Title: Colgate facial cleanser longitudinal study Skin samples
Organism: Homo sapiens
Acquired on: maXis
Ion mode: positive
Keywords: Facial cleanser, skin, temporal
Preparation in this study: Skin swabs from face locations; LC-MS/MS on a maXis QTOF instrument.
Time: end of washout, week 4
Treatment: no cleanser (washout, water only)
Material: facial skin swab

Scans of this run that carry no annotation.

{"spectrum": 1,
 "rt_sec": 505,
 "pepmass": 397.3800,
 "peak_list": [[123.075, 0.23], [125.070, 0.18], [135.120, 0.27], [151.144, 0.17], [186.136, 0.19], [189.158, 0.19], [203.186, 0.21], [210.083, 0.21], [251.205, 0.18], [290.150, 0.20], [307.296, 0.21], [336.238, 0.17], [395.376, 0.21], [397.376, 1.00]]}

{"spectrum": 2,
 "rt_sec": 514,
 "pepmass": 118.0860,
 "peak_list": [[84.704, 0.04], [118.086, 1.00]]}

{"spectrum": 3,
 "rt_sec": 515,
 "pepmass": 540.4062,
 "peak_list": [[115.075, 0.12], [115.110, 0.73], [117.090, 0.50], [173.152, 1.00], [174.155, 0.10], [175.133, 0.38], [185.134, 0.08], [231.195, 0.22], [233.172, 0.33], [249.203, 0.09], [282.278, 0.16], [291.215, 0.16], [369.257, 0.07], [407.295, 0.07]]}

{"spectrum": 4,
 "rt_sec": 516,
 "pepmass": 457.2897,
 "peak_list": [[95.047, 0.15], [95.087, 0.16], [160.073, 0.11], [177.167, 0.15], [189.162, 0.13], [193.166, 0.10], [217.199, 0.12], [277.189, 0.11], [324.300, 0.09], [379.182, 0.09], [413.216, 0.11], [419.230, 0.10], [455.336, 0.14], [457.293, 1.00]]}

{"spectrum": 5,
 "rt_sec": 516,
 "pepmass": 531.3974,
 "peak_list": [[95.083, 0.23], [115.077, 0.25], [115.111, 0.38], [116.117, 0.24], [117.090, 0.95], [118.091, 0.14], [173.156, 0.54], [174.158, 0.20], [175.130, 1.00], [215.181, 0.12], [233.173, 0.23], [234.172, 0.12], [493.371, 0.13], [529.396, 0.76]]}

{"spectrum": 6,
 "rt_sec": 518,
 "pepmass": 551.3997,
 "peak_list": [[101.098, 0.16], [115.111, 1.00], [117.092, 0.44], [133.085, 0.14], [145.100, 0.15], [173.154, 0.88], [231.097, 0.14], [233.168, 0.27], [279.154, 0.16], [282.274, 0.18], [293.208, 0.18], [371.097, 0.23], [535.449, 0.22], [549.396, 0.25]]}

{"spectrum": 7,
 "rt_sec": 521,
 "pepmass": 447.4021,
 "peak_list": [[99.115, 0.50], [117.094, 0.43], [175.131, 0.36], [197.226, 0.68], [223.092, 0.25], [255.267, 0.92], [256.272, 0.45], [313.310, 1.00], [314.321, 0.24], [399.214, 0.24], [429.371, 0.34], [445.245, 0.29], [445.333, 0.23], [447.399, 0.92]]}

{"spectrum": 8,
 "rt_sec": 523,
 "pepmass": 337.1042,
 "peak_list": [[101.060, 0.06], [131.073, 0.09], [145.071, 0.05], [189.056, 0.06], [222.080, 0.05], [241.073, 0.04], [249.185, 0.05], [289.256, 0.05], [300.145, 0.05], [321.201, 0.05], [321.309, 0.10], [335.214, 0.09], [335.303, 0.05], [337.102, 1.00]]}

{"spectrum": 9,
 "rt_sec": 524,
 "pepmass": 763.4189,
 "peak_list": [[115.076, 0.01], [208.144, 0.01], [265.096, 0.03], [265.148, 0.02], [283.113, 0.02], [309.127, 0.01], [643.470, 0.11], [644.480, 0.06], [662.499, 0.03], [663.479, 0.03], [664.523, 0.01], [761.534, 0.02], [761.574, 0.03], [763.424, 1.00]]}

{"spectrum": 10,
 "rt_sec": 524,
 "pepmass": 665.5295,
 "peak_list": [[117.091, 0.01], [245.119, 0.01], [267.226, 0.01], [281.246, 0.02], [282.257, 0.02], [285.007, 0.01], [339.317, 0.02], [355.070, 0.02], [359.028, 0.02], [371.102, 0.01], [377.042, 0.01], [429.082, 0.02], [663.458, 0.02], [665.526, 1.00]]}

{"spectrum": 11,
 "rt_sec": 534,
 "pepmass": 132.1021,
 "peak_list": [[86.095, 0.18], [132.102, 1.00]]}

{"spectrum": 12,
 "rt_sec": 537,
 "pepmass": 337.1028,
 "peak_list": [[111.120, 0.10], [123.079, 0.07], [179.105, 0.13], [179.131, 0.08], [201.103, 0.10], [209.077, 0.09], [251.174, 0.07], [281.093, 0.07], [289.244, 0.07], [291.211, 0.07], [307.192, 0.13], [321.241, 0.10], [335.191, 0.13], [337.100, 1.00]]}

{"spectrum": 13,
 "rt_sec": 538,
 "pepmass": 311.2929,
 "peak_list": [[97.105, 0.36], [111.113, 0.11], [163.150, 0.12], [181.079, 0.11], [187.132, 0.18], [237.104, 0.13], [251.122, 0.12], [258.912, 0.15], [265.250, 0.17], [271.282, 0.15], [309.129, 0.15], [309.180, 0.15], [309.275, 0.11], [311.291, 1.00]]}

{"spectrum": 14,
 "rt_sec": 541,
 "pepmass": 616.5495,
 "peak_list": [[115.110, 0.05], [117.092, 0.07], [213.221, 0.04], [219.207, 0.05], [237.220, 0.03], [253.213, 0.06], [257.248, 0.04], [267.226, 0.16], [268.232, 0.04], [281.247, 1.00], [282.250, 0.30], [613.430, 0.03], [614.452, 0.06], [616.550, 0.50]]}

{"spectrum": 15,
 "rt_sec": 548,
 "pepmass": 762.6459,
 "peak_list": [[117.091, 0.05], [121.100, 0.03], [133.086, 0.03], [177.111, 0.03], [213.182, 0.03], [219.209, 0.05], [237.219, 0.04], [253.212, 0.04], [267.229, 0.05], [281.246, 1.00], [282.250, 0.20], [283.258, 0.03], [295.261, 0.12], [762.642, 0.71]]}

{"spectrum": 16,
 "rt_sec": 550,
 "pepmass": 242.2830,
 "peak_list": [[78.908, 0.03], [111.081, 0.14], [113.063, 0.18], [179.977, 0.04], [242.280, 1.00]]}

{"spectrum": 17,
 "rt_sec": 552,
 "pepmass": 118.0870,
 "peak_list": [[118.088, 1.00], [118.123, 0.33], [118.394, 0.03]]}

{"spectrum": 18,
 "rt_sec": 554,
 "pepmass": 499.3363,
 "peak_list": [[124.122, 0.06], [135.086, 0.09], [149.096, 0.07], [149.133, 0.06], [165.155, 0.06], [169.192, 0.06], [203.124, 0.13], [242.282, 0.07], [329.093, 0.07], [461.346, 0.07], [480.410, 0.06], [497.429, 0.08], [497.499, 0.06], [499.337, 1.00]]}

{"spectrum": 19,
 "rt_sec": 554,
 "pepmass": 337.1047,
 "peak_list": [[114.091, 0.10], [123.082, 0.08], [137.132, 0.10], [175.120, 0.09], [195.133, 0.12], [280.124, 0.09], [293.213, 0.11], [303.310, 0.09], [309.185, 0.10], [319.283, 0.12], [321.247, 0.08], [335.182, 0.08], [335.255, 0.08], [337.104, 1.00]]}

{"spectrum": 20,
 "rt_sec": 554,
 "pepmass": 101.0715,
 "peak_list": [[100.077, 0.15], [100.113, 0.13], [101.072, 1.00]]}

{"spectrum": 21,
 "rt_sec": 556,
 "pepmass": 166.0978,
 "peak_list": [[95.046, 0.08], [124.087, 0.16], [150.062, 0.07], [166.095, 1.00]]}

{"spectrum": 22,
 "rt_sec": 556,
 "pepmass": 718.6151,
 "peak_list": [[99.045, 0.04], [132.103, 0.04], [135.113, 0.04], [173.156, 0.04], [183.213, 0.04], [219.213, 0.07], [267.238, 0.04], [268.238, 0.04], [281.246, 1.00], [282.248, 0.22], [295.264, 0.26], [327.285, 0.04], [715.523, 0.05], [718.616, 0.69]]}

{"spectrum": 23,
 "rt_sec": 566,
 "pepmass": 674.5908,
 "peak_list": [[99.080, 0.12], [115.113, 0.34], [117.091, 0.72], [173.155, 0.56], [175.133, 0.26], [219.212, 0.10], [233.174, 0.22], [281.249, 1.00], [282.252, 0.28], [291.223, 0.09], [295.262, 0.20], [367.268, 0.08], [407.293, 0.09], [674.596, 0.48]]}

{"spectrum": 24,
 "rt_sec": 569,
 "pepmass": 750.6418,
 "peak_list": [[101.096, 0.04], [174.158, 0.03], [175.134, 0.06], [227.199, 0.13], [255.233, 0.31], [256.234, 0.11], [269.249, 0.22], [270.249, 0.05], [283.262, 1.00], [284.260, 0.11], [309.280, 0.04], [323.288, 0.05], [733.614, 0.04], [750.643, 0.69]]}

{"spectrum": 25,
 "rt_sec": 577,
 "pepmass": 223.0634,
 "peak_list": [[121.882, 0.05], [141.034, 0.05], [161.143, 0.12], [195.126, 0.18], [207.036, 0.08], [209.007, 0.21], [223.067, 1.00]]}

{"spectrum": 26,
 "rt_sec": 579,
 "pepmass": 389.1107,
 "peak_list": [[115.076, 0.30], [123.083, 0.31], [136.024, 0.27], [145.085, 0.34], [167.053, 0.52], [225.040, 0.52], [226.038, 0.39], [274.131, 0.27], [283.031, 0.35], [297.080, 0.47], [299.060, 1.00], [353.195, 0.28], [369.254, 0.34], [387.195, 0.53]]}

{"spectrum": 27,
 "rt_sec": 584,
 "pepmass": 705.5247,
 "peak_list": [[101.096, 0.11], [115.076, 0.21], [115.112, 0.53], [117.091, 0.63], [173.153, 1.00], [174.156, 0.09], [175.132, 0.69], [231.194, 0.19], [233.174, 0.43], [234.179, 0.08], [241.213, 0.15], [291.215, 0.13], [349.257, 0.09], [407.299, 0.08]]}

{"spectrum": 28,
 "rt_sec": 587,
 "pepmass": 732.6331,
 "peak_list": [[173.152, 0.08], [175.138, 0.04], [176.140, 0.03], [199.165, 0.03], [231.196, 0.04], [233.168, 0.05], [267.228, 0.04], [281.246, 0.17], [282.248, 0.05], [295.262, 0.13], [309.277, 1.00], [310.281, 0.24], [730.533, 0.05], [732.633, 0.37]]}

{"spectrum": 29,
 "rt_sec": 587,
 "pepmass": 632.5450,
 "peak_list": [[99.083, 0.03], [109.101, 0.04], [121.102, 0.03], [141.082, 0.03], [191.180, 0.03], [219.213, 0.03], [253.217, 1.00], [254.221, 0.20], [267.229, 0.06], [281.246, 0.56], [282.255, 0.09], [309.291, 0.03], [630.569, 0.03], [632.546, 0.38]]}

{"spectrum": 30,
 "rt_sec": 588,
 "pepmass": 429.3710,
 "peak_list": [[121.104, 0.45], [137.097, 0.47], [165.093, 1.00], [166.090, 0.30], [171.063, 0.34], [175.012, 0.35], [177.091, 0.30], [182.043, 0.28], [209.119, 0.32], [301.165, 0.32], [345.209, 0.27], [414.339, 0.28], [415.257, 0.42], [427.371, 0.30]]}
